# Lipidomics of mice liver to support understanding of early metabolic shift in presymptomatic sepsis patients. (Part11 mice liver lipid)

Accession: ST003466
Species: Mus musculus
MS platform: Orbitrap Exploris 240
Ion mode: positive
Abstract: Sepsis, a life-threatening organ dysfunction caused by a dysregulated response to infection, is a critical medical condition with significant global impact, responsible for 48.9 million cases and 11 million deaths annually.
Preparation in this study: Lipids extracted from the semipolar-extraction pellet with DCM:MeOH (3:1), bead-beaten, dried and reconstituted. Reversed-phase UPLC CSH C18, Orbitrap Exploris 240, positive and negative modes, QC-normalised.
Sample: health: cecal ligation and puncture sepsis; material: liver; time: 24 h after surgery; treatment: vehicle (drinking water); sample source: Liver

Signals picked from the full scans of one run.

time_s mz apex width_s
965 850.783 1.4e5 7
966 888.801 1.1e6 5
966 876.794 5.4e5 8
966 799.678 1.5e5 5
966 782.582 1.5e5 5
966 791.588 1.3e5 7
966 731.535 1.3e5 6
967 901.278 1.9e5 3
967 1063.301 8.7e5 5
967 748.543 1.4e5 9
968 570.458 3.0e5 413
968 778.914 2.7e5 8
968 701.525 2.6e5 12
968 750.554 2.4e5 13
968 759.569 2.2e5 9
968 732.545 2.0e5 10
968 849.518 1.5e5 14
968 730.534 1.4e5 18
968 1034.678 1.2e5 20
969 913.796 6.9e5 5
969 962.702 3.9e5 4
969 1000.832 3.3e5 5
969 935.682 3.2e5 5
969 886.784 3.2e5 3
969 810.602 2.3e5 5
969 710.395 1.9e5 61
969 721.207 1.9e5 7
969 839.624 1.8e5 5
969 790.587 1.6e5 7
969 1006.720 1.6e5 24
969 623.804 1.5e5 7
969 335.279 1.4e5 6
969 439.383 1.3e5 7
969 203.086 5.2e5 5
969 977.759 5.2e5 5
969 993.733 4.7e5 5
969 1028.863 3.5e5 4
969 720.536 2.9e5 5
969 782.081 2.4e5 11
969 227.451 1.9e5 6
969 643.484 1.7e5 16
969 764.573 1.6e5 50
969 821.601 1.5e5 10
969 744.653 1.4e5 17
969 464.373 1.4e5 11
969 521.328 1.4e5 46
969 554.175 1.3e5 7
969 875.653 1.3e5 13
969 656.401 1.2e5 28
970 968.859 2.8e5 7
970 848.515 2.3e5 56
970 745.548 1.8e5 11
970 476.306 1.7e5 7
970 369.351 1.7e5 4
970 739.550 1.6e5 9
971 714.619 8.6e5 4
971 723.535 2.9e5 295
971 424.897 2.1e5 92
971 540.447 1.9e5 102
971 214.090 1.7e5 332
971 419.316 1.4e5 20
971 820.498 1.3e5 3
971 964.832 1.2e6 5
971 735.548 4.1e5 4
971 917.700 2.5e5 3
971 719.573 2.5e5 3
971 803.591 2.2e5 7
971 722.583 1.8e5 22
971 811.602 1.6e5 4
971 840.125 1.3e5 12
972 838.786 3.3e5 5
972 910.785 2.9e5 7
972 977.835 2.8e5 12
973 1004.864 8.8e5 8
973 990.848 4.1e5 10
973 975.819 2.6e5 14
973 1425.391 2.4e5 3
973 1030.878 1.6e5 9
973 915.742 1.6e5 3
973 963.814 1.4e5 3
973 782.723 3.7e5 10
973 787.678 2.0e5 7
973 1424.391 1.3e5 3
974 953.757 1.2e6 9
974 969.731 1.0e6 8
974 1100.312 6.1e5 3
974 808.739 2.1e5 9
974 813.695 1.2e5 8
976 860.770 7.9e5 4
976 865.726 4.8e5 4
976 881.699 2.9e5 4
976 917.835 2.3e5 5
976 839.709 1.6e5 6
977 971.740 5.0e5 9
977 955.769 6.8e5 7
977 1006.875 4.6e5 12
977 907.715 2.5e5 5
977 992.861 2.1e5 12
978 886.786 6.9e5 5
978 891.741 4.5e5 5
